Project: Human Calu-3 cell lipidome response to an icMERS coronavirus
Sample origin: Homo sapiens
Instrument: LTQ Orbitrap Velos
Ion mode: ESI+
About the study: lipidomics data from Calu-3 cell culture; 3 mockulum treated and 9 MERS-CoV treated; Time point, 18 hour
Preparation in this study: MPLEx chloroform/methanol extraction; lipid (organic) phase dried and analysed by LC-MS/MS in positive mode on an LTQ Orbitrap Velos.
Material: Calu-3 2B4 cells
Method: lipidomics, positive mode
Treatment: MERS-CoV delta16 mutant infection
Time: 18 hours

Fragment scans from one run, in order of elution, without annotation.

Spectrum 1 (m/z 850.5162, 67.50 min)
++++ (> 50 %): [184.0731]
+++ (15–50 %): [791.5914	146.9816	645.6165	667.5995]
++ (4–15 %): [97.1007]
+ (≤ 4 %): [95.0848	185.0768	363.3622	124.9995	111.1171	576.5051]

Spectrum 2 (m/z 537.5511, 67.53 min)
++++ (> 50 %): [482.5661	483.5468]
+++ (15–50 %): [520.6247	462.5169	463.5196]
++ (4–15 %): [481.5809	281.2558	282.2197	519.6017	444.5408]
+ (≤ 4 %): [445.5204	461.4845	299.2909	447.5323]

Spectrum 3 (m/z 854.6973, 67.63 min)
++++ (> 50 %): [183.9698]
+++ (15–50 %): [795.6882	794.6801]
++ (4–15 %): [836.7958	504.4669	769.7552	837.7198]
+ (≤ 4 %): [796.7304	811.8396	671.6910	713.8318	835.9532	793.7999	581.6127	691.7047]

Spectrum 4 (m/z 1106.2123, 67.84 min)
++++ (> 50 %): [553.6115	552.6087]
+++ (15–50 %): [554.6144]
++ (4–15 %): [296.3314	555.6159]
+ (≤ 4 %): [297.3348	535.6012]

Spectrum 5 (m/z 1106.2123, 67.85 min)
++++ (> 50 %): [553.0314	553.6931]
+++ (15–50 %): [554.4115]

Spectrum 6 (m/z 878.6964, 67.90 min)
++++ (> 50 %): [184.0733	819.6231]
+++ (15–50 %): [878.6980	673.6485	695.6304]
++ (4–15 %): [146.9818]
+ (≤ 4 %): [124.9998]

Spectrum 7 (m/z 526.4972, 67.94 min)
++++ (> 50 %): [508.5430]

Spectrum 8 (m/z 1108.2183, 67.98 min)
++++ (> 50 %): [554.6141	553.6112	555.6165]
+++ (15–50 %): [552.6082	556.6197]
++ (4–15 %): [297.3345	296.3311]
+ (≤ 4 %): [298.3379	536.6040]

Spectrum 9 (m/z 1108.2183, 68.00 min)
++++ (> 50 %): [553.7487	554.6485]
+++ (15–50 %): [555.6028	552.7646]
++ (4–15 %): [556.6007]

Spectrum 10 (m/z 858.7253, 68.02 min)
++++ (> 50 %): [717.7238	183.9810]
++ (4–15 %): [184.9631	840.9498	186.0632]
+ (≤ 4 %): [839.8249	815.6099]

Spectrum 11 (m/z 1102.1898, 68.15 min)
++++ (> 50 %): [550.6678	552.6804]
++ (4–15 %): [1084.1870	490.3751]
+ (≤ 4 %): [491.4666	551.3455	519.4460]

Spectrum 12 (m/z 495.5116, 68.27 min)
++++ (> 50 %): [439.2466	477.4612]
+++ (15–50 %): [478.4966	383.4088	327.3372	341.3521	355.4225	299.2934	397.4668	440.3819	285.2716	257.2384	313.2818]
++ (4–15 %): [437.3246	195.1729	181.1196	243.2772	423.3865	229.2615	201.1611	191.1762	251.1937]

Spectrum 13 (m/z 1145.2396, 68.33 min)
++++ (> 50 %): [593.6575	592.7417	532.4507]
+++ (15–50 %): [553.7537	552.7499	534.5346	585.6408	490.3837	811.0059]
++ (4–15 %): [558.5278	904.8597	1127.3160	584.6754	1087.4325	562.6096	1110.4668	1109.2401	542.4478	998.7511	1004.1049	723.7070	556.4977]

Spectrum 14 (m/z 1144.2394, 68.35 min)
++++ (> 50 %): [592.7366]
+++ (15–50 %): [552.8022	507.2214]
++ (4–15 %): [858.4716	950.1048	560.4605	891.9858	1070.1057	512.6010	566.7776	875.9913	610.6472	1126.2207	533.5246	850.9647	782.6814	561.5784	557.5611	970.1854	1106.2283	1114.0441	534.5126]

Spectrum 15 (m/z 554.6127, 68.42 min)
++++ (> 50 %): [535.7419]
+ (≤ 4 %): [536.7970]

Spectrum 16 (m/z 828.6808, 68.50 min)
++++ (> 50 %): [183.9914]
+++ (15–50 %): [769.6886	810.9246]
++ (4–15 %): [687.6879	768.7233]
+ (≤ 4 %): [576.5243	811.7812	392.4104	809.9222	770.6932	629.6166	793.9466	184.8288	507.5515]

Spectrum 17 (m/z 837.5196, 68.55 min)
++++ (> 50 %): [463.4733	445.4898]
+++ (15–50 %): [339.9774]
++ (4–15 %): [820.5358	778.6224	819.8594]
+ (≤ 4 %): [819.1133	319.3254	462.2460	333.4080]

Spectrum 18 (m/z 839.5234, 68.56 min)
++++ (> 50 %): [780.6642	465.5190	463.4706	822.3938]
+++ (15–50 %): [464.5383	779.5723	445.4927	446.5477	792.4752]
++ (4–15 %): [762.6743	340.0476	795.6572	342.1072	564.7364	820.9577	796.5694	754.6772	563.7388	341.0619	462.2640	656.7853	803.8575]

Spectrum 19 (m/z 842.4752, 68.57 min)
++++ (> 50 %): [184.0733	842.4761]
+++ (15–50 %): [495.4409	597.4872	521.4564]
++ (4–15 %): [625.5186	569.4562	451.4146	95.0852	313.2521]
+ (≤ 4 %): [285.2416	109.1010	203.1795	201.1636	571.4730	131.0855	123.1169	211.2056	121.1010	133.1010	119.0854	145.1012]

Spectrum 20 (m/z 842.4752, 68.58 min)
++++ (> 50 %): [825.7907	521.5393]
+++ (15–50 %): [495.4958	597.5635	625.6045	569.5251]
++ (4–15 %): [392.2726	313.2231	184.0125	824.9590	571.5494	807.8113	451.5512	523.5596	543.5227	823.9745	295.2318	420.4015	287.1906	782.8353]
+ (≤ 4 %): [476.4481	285.2224]

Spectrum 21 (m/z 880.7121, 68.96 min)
++++ (> 50 %): [820.6725	821.6508	183.9454	535.5357]
+++ (15–50 %): [863.7689]
++ (4–15 %): [311.2356	819.8151	633.6164	862.8354	607.5117	595.5918]
+ (≤ 4 %): [697.7368	822.5627	609.7112	696.7841	623.5775	861.9260	635.6597	621.6624	675.7912	824.7780	293.2169]

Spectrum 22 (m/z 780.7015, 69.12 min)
++++ (> 50 %): [535.5892	495.5475	509.5575	507.5681]
+++ (15–50 %): [563.6262	521.5767	481.5560	523.5862	763.8174	549.5777	577.6219]
++ (4–15 %): [537.5898	493.5615	479.5221	467.5292]
+ (≤ 4 %): [591.6198	763.1093	721.6057	339.3332]

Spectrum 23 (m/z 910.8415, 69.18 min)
++++ (> 50 %): [184.0730]
+++ (15–50 %): [793.6055	507.5150]
++ (4–15 %): [766.5947	283.0205	522.2419	671.2958	479.4851	129.9931	95.0851	103.0040	138.1010	186.0764	743.4956	271.2512	675.2555	425.7874	817.5020	181.0777	109.9633	524.0244	119.0745]

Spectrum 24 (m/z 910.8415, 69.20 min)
++++ (> 50 %): [893.0396	893.8860	852.7872]
+++ (15–50 %): [635.6002	469.5231	479.5250	507.6653	825.7377	863.7419	441.3843	875.9473	629.6707	634.5794	850.7690	805.8453	721.7452	763.7667	851.6987	777.8209	493.4685]
++ (4–15 %): [735.7161	791.7445]

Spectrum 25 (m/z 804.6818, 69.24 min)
++++ (> 50 %): [183.9836]
+++ (15–50 %): [605.6320]
++ (4–15 %): [786.9537	663.5665	520.5991	785.8384]
+ (≤ 4 %): [745.7159	787.9683	185.0874	548.6652	568.7867	547.6118	566.7346	551.5867	619.6673	533.6812]

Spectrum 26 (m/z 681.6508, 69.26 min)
++++ (> 50 %): [356.4075	201.0510	663.7185]
+++ (15–50 %): [357.3853	662.8154	173.0678	664.7332]
++ (4–15 %): [145.0279	243.1930	621.2823	158.0415	187.1434	219.1304	202.0169	625.4197	645.3000	352.4370	623.3430	155.0832	646.8806	635.7898]

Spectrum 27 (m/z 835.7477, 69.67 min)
++++ (> 50 %): [779.6465	723.5821]
+++ (15–50 %): [184.0735	652.6008]
++ (4–15 %): [185.0745	816.8843	555.3960	776.6057	541.3677	225.9117	174.9615	729.7097	560.5306	392.1360	457.2949	555.0620	146.9811	542.1716	316.1381	665.8104	453.9302]

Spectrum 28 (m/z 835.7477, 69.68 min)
++++ (> 50 %): [779.7632]
+++ (15–50 %): [818.0026]
++ (4–15 %): [776.7216	818.9175	817.2356	723.8221	564.7307	562.7561	578.6069	550.6093	536.6716	313.3636]
+ (≤ 4 %): [711.7230	579.7171	538.5963	535.6505	549.5661	575.7365	667.7228	533.6739	709.7017	551.5942]

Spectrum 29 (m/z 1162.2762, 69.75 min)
++++ (> 50 %): [581.7220	580.8480]
+++ (15–50 %): [582.6062]

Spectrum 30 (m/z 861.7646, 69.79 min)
++++ (> 50 %): [844.8607	843.9281]
+++ (15–50 %): [843.0037	549.6086	523.3553	563.6261	580.8774	578.6102	605.7194]
++ (4–15 %): [801.8582	564.5572	588.6117	607.8332	826.8709	803.8090	589.7770	592.5613	551.6812	576.7484	562.6097	561.5894	575.6984]

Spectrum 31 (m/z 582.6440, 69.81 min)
++++ (> 50 %): [563.8708]
++ (4–15 %): [564.8286]

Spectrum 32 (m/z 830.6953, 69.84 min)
++++ (> 50 %): [183.9911]
+++ (15–50 %): [601.6061	602.6134	573.5570	574.5756	812.8105]
++ (4–15 %): [811.8467	575.5844	576.5874	547.5576	689.7298	545.5867]
+ (≤ 4 %): [499.4939	527.6424	548.6081	546.5624	500.4880	517.5460	566.6404]

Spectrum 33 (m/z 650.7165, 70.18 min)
++++ (> 50 %): [633.6367]
++ (4–15 %): [370.4259	632.2010	339.3438	340.3162	356.4399	300.3621]
+ (≤ 4 %): [323.3641	153.1463	139.0353	295.3292	368.3554	195.0547	183.1275]

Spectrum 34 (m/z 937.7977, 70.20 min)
++++ (> 50 %): [920.8421]
+++ (15–50 %): [638.5599	590.5792	920.0571	589.5818	652.5962	637.5251]
++ (4–15 %): [651.5914	604.5729	603.5993	902.8265	852.7473	616.6182	919.2142	339.2960	650.5780]
+ (≤ 4 %): [615.6125	624.6057	877.6472	314.2588	313.3237	618.7007]

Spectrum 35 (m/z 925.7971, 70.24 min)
++++ (> 50 %): [908.8723	579.6130	578.6312	907.9049]
+++ (15–50 %): [580.5992	625.6050	626.6105	577.6199]
++ (4–15 %): [651.6321	576.6119	575.6162	652.6199	654.6259	624.5858	653.6729	650.6205	890.8831	628.6135	604.6195	627.6438	311.2512	601.6488]

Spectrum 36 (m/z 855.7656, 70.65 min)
++++ (> 50 %): [598.5446]
+++ (15–50 %): [572.5441	599.5562	600.5306	510.5301	597.5735	509.5433	573.5349	838.8038	571.5141	601.5365	574.5137	626.5236]
++ (4–15 %): [575.5247	610.6254	576.5760	837.7719	578.6472	627.5574	550.5998	577.6602	625.5707]

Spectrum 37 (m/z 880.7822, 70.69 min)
++++ (> 50 %): [598.5812	624.5655	599.5728	600.5664]
+++ (15–50 %): [597.5683	625.5737	623.6135	626.5932	536.5511	864.8021	601.5739	535.5599]
++ (4–15 %): [576.5502	627.5612	602.5784	577.5804	578.6226	579.6187	575.6208	610.5830	596.5570	863.7930]

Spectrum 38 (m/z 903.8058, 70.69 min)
++++ (> 50 %): [886.9071	604.6371	603.6496	602.6595]
+++ (15–50 %): [605.6680	606.6687	601.6405	886.1926]
++ (4–15 %): [647.6902	868.9531	578.6302	630.7516	579.6345	619.7087	629.6755	580.6830	577.7543]
+ (≤ 4 %): [631.7388	648.7094	599.6620	628.6984	621.6489]

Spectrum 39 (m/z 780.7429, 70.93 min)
++++ (> 50 %): [184.0736]
+++ (15–50 %): [146.9813	191.1071	531.2231	103.0917	673.8726	147.1060	558.1881	659.6992	432.2307	497.0679	541.7115]

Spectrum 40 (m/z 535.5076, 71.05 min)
++++ (> 50 %): [481.5702	281.3163	517.6168	307.3026]
+++ (15–50 %): [237.2595	263.2766	295.2748	169.1450	141.1427	123.0703	279.3406	299.3696	127.0279	155.1844	137.1298	518.6631	219.2149	519.3649	99.0967	163.1344	179.1733	211.2646]

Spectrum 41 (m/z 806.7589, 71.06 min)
++++ (> 50 %): [184.0732]
+++ (15–50 %): [185.0768	267.2679]
++ (4–15 %): [268.2718	296.3302	186.0777	124.9998]
+ (≤ 4 %): [217.1215	95.0856	142.1223	538.5939	569.8939	771.8360	104.9177	106.0454	124.1370]

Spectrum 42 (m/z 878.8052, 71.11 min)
++++ (> 50 %): [578.5864	579.5530]
+++ (15–50 %): [605.5839	604.5846	577.6069	861.8500]
++ (4–15 %): [603.6104	861.0395]
+ (≤ 4 %): [606.6252]

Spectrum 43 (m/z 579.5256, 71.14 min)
++++ (> 50 %): [266.2385	265.2621	239.2338]
+++ (15–50 %): [240.2190	247.2415	322.2937	248.2316	504.5733	314.2911	267.2300	321.2758	313.2922]
++ (4–15 %): [135.0916	137.0986	149.1114	151.1257	123.1055	165.1407	221.2067	163.1298	136.1036	562.6895]

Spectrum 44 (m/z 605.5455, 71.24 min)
++++ (> 50 %): [265.2819	266.2576]
+++ (15–50 %): [247.2523	530.6119	322.3315	321.3439	248.2476]
++ (4–15 %): [340.3362	267.2344	339.3413	135.0459	149.0859	531.6249	151.1204	548.6193	341.3348	323.3491	163.1541	165.1925	293.3048	150.1058]
+ (≤ 4 %): [136.0453]

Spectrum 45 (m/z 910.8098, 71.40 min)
++++ (> 50 %): [564.6210	565.7255	893.8826	627.5935	626.6194]
+++ (15–50 %): [653.6650	625.6244	563.6401	652.6518	628.6060]
++ (4–15 %): [611.6342	892.9504	610.6353	651.6083	624.6967	605.6620	891.9257	629.6988	650.6450	311.2441	654.7418	604.7305]

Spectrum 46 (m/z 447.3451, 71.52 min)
++++ (> 50 %): [289.1194	141.0824]
+++ (15–50 %): [307.2116	85.0458	99.0521]
++ (4–15 %): [148.9633	429.4751]
+ (≤ 4 %): [287.1846	431.1327]

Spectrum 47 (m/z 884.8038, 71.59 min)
++++ (> 50 %): [868.8444]
+++ (15–50 %): [538.5825	537.5401	612.6254]
++ (4–15 %): [611.6122	868.1479	626.5754	601.6632]
+ (≤ 4 %): [625.6530	564.5900	628.5947	563.5927	627.5363]

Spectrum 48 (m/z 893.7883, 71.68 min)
++++ (> 50 %): [563.6463]
+++ (15–50 %): [611.6429	651.6569	593.6639	653.6497	313.2836]
++ (4–15 %): [592.6495	594.6581	875.9471	591.6240	876.9278	606.6647	369.3174	605.6491	579.6508	619.7192	637.7422	578.6893	607.6773	620.6975]
+ (≤ 4 %): [580.6782	295.2679]

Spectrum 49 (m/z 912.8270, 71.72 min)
++++ (> 50 %): [895.9470]
+++ (15–50 %): [564.6476	565.6667]
++ (4–15 %): [895.1641	613.6748	612.6971	563.5995	627.6579	653.6766	655.7169	628.7515	652.6425	315.3253]
+ (≤ 4 %): [893.9778	580.6570	579.7034	611.6570	656.7496	654.7249]

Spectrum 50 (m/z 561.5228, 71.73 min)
++++ (> 50 %): [307.3168	543.5864]
+++ (15–50 %): [289.2741	135.0121	137.0068]
++ (4–15 %): [149.0275	177.1844	295.3026	205.1408	121.0146	123.0442	279.2547	191.1467	237.2056	219.2132	193.2158	151.0752	125.0778	163.1050	165.1092	263.2981	277.2504]

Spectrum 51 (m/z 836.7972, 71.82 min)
++++ (> 50 %): [563.5977	537.6157]
+++ (15–50 %): [565.7186	577.7503	819.8433	551.5891	591.7061	562.6673]
++ (4–15 %): [549.6118	818.8860	535.5914	564.6661	538.7279	539.7062	536.6294	561.5975	523.4639]
+ (≤ 4 %): [381.3965	576.9470	550.6375	781.1307	590.6929]

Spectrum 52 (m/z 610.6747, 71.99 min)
++++ (> 50 %): [591.8636]
++ (4–15 %): [592.8672]

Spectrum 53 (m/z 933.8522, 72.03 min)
++++ (> 50 %): [633.6675	632.6718	634.6667	916.9352	605.6404]
+++ (15–50 %): [631.6611	604.6505	606.6335	915.9553	649.6285	607.7017]
++ (4–15 %): [630.6765	659.6998	603.6416	578.6296	660.7340	579.6016	629.6414	608.6920	635.7756	577.6119	658.7441]

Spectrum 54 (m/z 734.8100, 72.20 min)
++++ (> 50 %): [717.8682]
+++ (15–50 %): [716.9825]
++ (4–15 %): [184.0189	370.4178	356.4060]
+ (≤ 4 %): [169.1294	197.1250	716.0071	155.1475	167.1360	225.2618]

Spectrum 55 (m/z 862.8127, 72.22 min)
++++ (> 50 %): [589.6550	563.6321	845.9191]
+++ (15–50 %): [577.5989	605.6431	604.6514]
++ (4–15 %): [603.6757	845.2103	578.6046	579.6443	844.2656	591.6582	594.8642	575.6591	617.7654]
+ (≤ 4 %): [241.2979	576.7053	240.2654	549.6472	538.7408	606.6326]

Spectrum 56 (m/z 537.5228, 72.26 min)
++++ (> 50 %): [281.2332]
+++ (15–50 %): [225.1490	297.2784	263.2652	155.1581	141.0395	169.1219	239.1913	282.2380]
++ (4–15 %): [127.0289	519.4474	98.9647	520.2719	183.1104	123.0338	504.1883	257.2374	253.2852	137.0428	280.1809	165.0824	299.3181]

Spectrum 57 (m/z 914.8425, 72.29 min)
++++ (> 50 %): [897.8840]
+++ (15–50 %): [567.6307	566.6235]
++ (4–15 %): [565.6169	897.0950	641.6528	613.6153	612.5804	640.6528	896.0188]
+ (≤ 4 %): [655.6393	627.6814	629.6344	654.6004	626.5712	639.5829	630.6825]

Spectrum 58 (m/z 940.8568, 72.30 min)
++++ (> 50 %): [923.8745]
+++ (15–50 %): [592.6259	593.6248	923.0502]
++ (4–15 %): [655.6286	641.6154	591.6425	640.6520	921.9698	656.7127	607.6367	315.3018	653.5975	639.6557]
+ (≤ 4 %): [652.5822	612.5991	613.6635	880.7919	371.3356	608.6553	683.6474]

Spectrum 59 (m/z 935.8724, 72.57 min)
++++ (> 50 %): [635.6993	634.6942	636.6813	633.7117	606.6606	607.6864]
+++ (15–50 %): [605.6808	918.9579	579.6251	608.6945	661.7256	578.7491	662.7292	632.6704	580.6419	918.0494	660.7183	604.6785]
++ (4–15 %): [551.6342	550.6234	577.5723	663.7341]

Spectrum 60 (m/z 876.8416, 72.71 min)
++++ (> 50 %): [577.5636]
+++ (15–50 %): [603.5879	859.8070]
++ (4–15 %): [575.5822	605.6216]
+ (≤ 4 %): [591.6252	579.6000	563.5110	549.5294]
